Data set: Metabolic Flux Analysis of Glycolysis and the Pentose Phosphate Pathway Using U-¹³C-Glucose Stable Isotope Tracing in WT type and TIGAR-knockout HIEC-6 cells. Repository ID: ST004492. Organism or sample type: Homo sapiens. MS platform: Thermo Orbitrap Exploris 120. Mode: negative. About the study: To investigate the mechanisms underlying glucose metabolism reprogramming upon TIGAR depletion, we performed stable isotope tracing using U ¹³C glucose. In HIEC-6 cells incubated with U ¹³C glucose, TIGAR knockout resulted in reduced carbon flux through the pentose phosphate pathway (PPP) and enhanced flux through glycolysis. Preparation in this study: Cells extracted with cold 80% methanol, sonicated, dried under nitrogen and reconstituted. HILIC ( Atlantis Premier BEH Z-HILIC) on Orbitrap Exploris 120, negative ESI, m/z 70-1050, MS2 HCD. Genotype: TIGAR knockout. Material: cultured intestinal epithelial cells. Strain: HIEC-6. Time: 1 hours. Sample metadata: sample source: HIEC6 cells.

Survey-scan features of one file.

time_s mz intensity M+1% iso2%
202 116.0717 3.7e5 - -
203 197.8079 1.8e6 - -
203 195.8108 1.7e6 - -
203 170.8293 1.5e6 4 105
203 199.8050 1.1e6 - -
203 153.8686 1.0e6 - -
203 302.0517 9.0e5 - -
203 138.8901 6.6e5 - -
203 268.8010 6.2e5 - -
203 155.8656 6.1e5 - -
203 240.0514 6.0e5 - -
203 174.8291 5.5e5 - -
203 217.8539 5.1e5 - -
203 181.0718 4.4e5 - -
203 219.0455 3.8e5 - -
203 201.8020 2.7e5 - -
203 208.8453 2.5e5 - -
203 201.0710 1.7e6 24 9
203 283.0298 1.2e6 - -
203 217.0484 1.2e6 - -
203 258.1095 1.1e6 - -
203 180.8596 9.8e5 - -
203 276.9316 9.0e5 - -
203 198.9543 9.0e5 - -
203 319.0065 7.9e5 - -
203 174.8609 7.2e5 - -
203 144.8697 6.1e5 - -
203 195.0436 5.7e5 - -
203 268.0826 5.6e5 - -
203 238.9128 4.7e5 - -
203 179.8601 4.0e5 - -
203 271.0927 3.3e5 - -
203 289.0498 3.1e5 - -
203 96.9221 3.0e5 - -
203 265.0193 2.8e5 - -
203 232.9247 2.6e5 - -
203 606.7911 1.9e5 - -
203 181.8572 1.8e5 - -
203 178.8565 1.8e5 - -
203 78.9590 8.7e5 - -
